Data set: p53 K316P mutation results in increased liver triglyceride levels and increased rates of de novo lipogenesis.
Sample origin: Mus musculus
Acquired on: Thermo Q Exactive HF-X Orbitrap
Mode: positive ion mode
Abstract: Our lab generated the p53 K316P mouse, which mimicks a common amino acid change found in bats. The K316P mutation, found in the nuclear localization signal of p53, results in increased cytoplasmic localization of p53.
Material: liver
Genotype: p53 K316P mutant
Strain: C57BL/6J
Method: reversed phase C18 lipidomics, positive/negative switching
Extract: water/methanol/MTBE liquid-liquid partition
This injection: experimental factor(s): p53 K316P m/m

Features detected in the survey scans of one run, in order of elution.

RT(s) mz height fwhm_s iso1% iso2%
717 643.5293 3.5e6 12 49 -
717 383.3159 3.3e6 11 - -
717 617.5131 3.3e6 11 39 -
717 740.6413 3.0e6 8 61 -
717 631.5289 2.9e6 5 56 -
717 903.7449 2.5e6 23 68 -
717 836.6142 2.5e6 13 - -
717 744.5542 2.0e6 26 - -
717 340.2928 1.8e6 8 - -
717 735.5734 1.8e6 11 - -
717 657.5434 1.8e6 8 - -
717 740.5230 1.7e6 26 - -
717 659.5246 1.7e6 7 - -
717 537.5370 1.6e6 24 - -
717 840.5757 1.5e6 23 - -
717 550.4910 1.4e6 9 - -
717 639.5747 1.4e6 8 - -
717 565.5198 1.3e6 12 - -
717 649.5185 1.3e6 23 - -
717 928.7589 1.2e6 19 - -
717 732.5515 1.2e6 22 - -
717 641.5130 1.1e6 8 - -
717 226.2165 8.4e5 9 - -
718 680.5830 1.3e7 5 41 -
718 945.8112 8.9e6 7 69 -
718 706.5991 6.4e6 7 51 -
718 574.5929 5.6e6 7 - -
718 407.3158 3.1e6 5 - -
718 685.5403 2.8e6 7 52 -
718 467.3737 2.8e6 9 - -
718 340.3578 2.6e6 8 - -
718 355.2845 2.4e6 13 - -
718 1426.2413 2.4e6 7 - -
718 836.5467 2.2e6 23 - -
718 711.5583 2.1e6 12 - -
718 409.3318 1.9e6 11 - -
718 617.5503 1.7e6 7 - -
718 907.7017 1.7e6 9 - -
718 252.2688 1.7e6 5 - -
718 653.5496 1.6e6 11 - -
718 306.2793 1.6e6 8 - -
718 745.6271 1.6e6 7 - -
718 851.7130 1.5e6 5 - -
718 902.7397 1.4e6 23 - -
718 381.3004 1.4e6 5 - -
718 1201.8681 1.4e6 26 - -
718 522.5978 1.2e6 53 - -
718 662.5728 1.1e6 8 - -
718 933.7139 1.1e6 11 - -
718 626.5238 1.0e6 11 - -
720 837.6792 2.0e7 9 45 15
720 622.6141 1.6e7 5 43 -
720 880.6777 1.0e7 7 53 23
720 578.6607 9.7e6 5 45 -
720 580.6403 9.2e6 5 41 -
720 830.6637 8.8e6 8 51 -
720 1607.3294 5.2e6 4 97 -
720 851.6749 1.8e6 5 - -
720 778.6087 1.8e6 8 - -
720 800.6570 1.7e6 12 - -
720 326.3783 1.6e6 54 - -
720 961.7860 1.4e6 5 - -
720 865.6912 1.2e6 9 - -
720 415.2121 1.1e6 7 - -
720 324.3264 9.5e5 26 - -
721 878.6988 1.3e7 5 68 -
721 804.6485 8.8e6 7 54 -
721 789.6197 5.0e6 20 - -
721 695.5601 3.9e6 5 - -
721 673.5753 3.8e6 8 39 -
721 859.7283 3.1e6 7 78 -
721 690.6034 2.7e6 9 - -
721 911.7317 2.1e6 9 - -
721 633.5079 1.8e6 9 - -
721 343.2958 1.5e6 50 - -
721 937.7472 1.4e6 8 - -
721 587.4676 1.3e6 9 - -
721 389.3054 1.2e6 9 - -
721 591.4978 1.1e6 8 - -
721 566.5709 8.2e5 16 - -
722 666.6405 8.3e6 9 53 12
722 688.6223 5.6e6 7 46 -
722 756.6135 4.6e6 5 - -
722 213.1639 2.7e6 11 - -
722 283.2635 1.1e6 24 - -
722 201.1641 1.1e6 5 - -
722 607.3923 8.5e5 22 - -
724 811.6657 2.7e7 7 49 -
724 855.6943 1.7e7 5 - -
724 310.3105 1.4e7 7 19 -
724 918.6933 1.2e7 7 67 -
724 648.6292 1.2e7 7 47 -
724 849.6833 8.5e6 7 - -
724 694.7195 7.3e6 5 - -
724 596.5974 6.0e6 7 48 78
724 680.7037 5.4e6 5 - -
724 705.5021 4.1e6 16 54 -
724 1443.4041 3.8e6 5 - -
724 578.5879 3.4e6 7 48 -
724 670.6116 2.6e6 5 - -
724 796.6211 1.6e6 7 - -
724 792.6049 1.3e6 12 - -
724 284.3314 1.3e6 26 - -
724 533.4209 6.9e5 11 - -
725 765.5225 2.3e7 7 55 18
725 852.6838 1.5e7 5 55 -
725 640.6250 8.7e6 11 48 -
725 634.6135 7.4e6 11 47 -
725 615.5800 6.8e6 5 - -
725 709.5546 6.2e6 5 54 -
725 645.4894 6.1e6 7 39 -
725 831.6982 5.4e6 8 52 -
725 577.4261 4.9e6 5 - -
725 535.3789 4.7e6 5 - -
725 771.6044 3.9e6 7 - -
725 309.3267 3.8e6 7 - -
725 603.4416 3.6e6 5 40 -
725 772.6206 3.3e6 7 - -
725 1148.8293 3.3e6 5 69 -
725 467.3162 3.2e6 7 - -
725 1199.8147 3.1e6 7 88 -
725 509.3631 2.6e6 7 - -
725 441.3002 2.5e6 7 - -
725 591.4424 2.3e6 5 - -
725 678.6402 2.3e6 9 49 -
725 1178.8279 2.2e6 5 - -
725 399.2533 2.1e6 5 - -
726 776.6531 2.4e7 5 45 12
726 783.6746 2.0e7 7 - -
726 856.6772 1.0e7 4 51 -
726 1588.3579 5.4e6 5 105 103
726 640.5988 4.2e6 5 - -
726 1614.3643 4.2e6 8 - -
726 834.6398 3.4e6 7 - -
726 798.6337 2.0e6 9 - -
726 1610.3289 1.9e6 5 - -
728 807.6933 4.5e6 8 49 -
728 780.5554 4.2e6 38 - -
728 891.6545 3.7e6 8 - -
728 900.6015 2.1e6 7 90 -
728 881.6280 1.7e6 11 - -
728 218.6790 1.6e6 11 - -
729 608.5988 9.2e6 7 40 -
729 788.6145 8.1e6 24 - -
729 250.2533 7.1e6 9 18 -
729 572.5775 6.4e6 5 - -
729 906.2596 3.0e6 5 - -
729 908.2568 2.2e6 5 - -
729 1136.8040 1.7e6 7 - -
729 267.2111 1.7e6 5 - -
729 308.2952 1.6e6 12 - -
729 908.6406 1.5e6 7 - -
729 828.5535 1.4e6 24 - -
729 1204.3184 1.0e6 5 - -
729 907.7764 9.8e5 11 - -
729 547.4728 9.0e5 20 - -
730 656.5970 2.6e7 7 41 9
730 808.6235 5.8e6 7 - -
730 662.6070 4.3e6 7 49 -
730 262.2533 3.9e6 8 - -
730 624.6302 3.8e6 7 - -
730 920.7037 3.2e6 14 63 -
730 786.6872 2.6e6 5 - -
730 772.6597 2.2e6 7 - -
730 423.3627 2.0e6 5 - -
730 624.5074 1.8e6 28 - -
730 790.6275 1.6e6 11 - -
730 1254.1385 1.3e6 5 - -
730 537.4887 1.2e6 16 - -
730 694.5969 1.2e6 5 - -
730 793.5585 1.1e6 9 - -
730 718.6330 1.0e6 14 - -
730 667.5285 7.4e5 7 - -
732 579.5358 2.0e7 9 42 10
732 631.5655 1.8e7 11 50 -
732 668.6562 1.5e7 5 50 -
732 367.3214 1.1e7 8 28 -
732 666.6043 1.1e7 7 49 11
732 830.7100 7.9e6 5 - -
732 313.2741 6.7e6 9 24 -
732 650.6458 5.4e6 7 43 -
732 758.6071 5.1e6 7 51 -
732 695.5601 4.4e6 5 - -
732 687.5310 4.1e6 5 51 -
732 829.6869 3.7e6 5 - -
732 563.5406 3.3e6 7 48 -
732 632.6343 3.2e6 14 - -
732 649.5771 2.1e6 7 - -
732 696.6310 1.5e6 5 - -
732 746.6371 1.4e6 11 - -
732 878.7375 1.2e6 11 - -
732 365.1061 1.2e6 9 - -
732 659.5250 7.1e5 5 - -
732 834.5277 7.0e5 9 - -
733 339.2899 2.0e7 8 24 -
733 619.5286 1.8e7 8 40 10
733 640.5888 1.5e7 7 43 -
733 661.5151 6.6e6 7 39 -
733 439.3789 2.9e6 9 37 -
733 635.5023 2.2e6 8 44 -
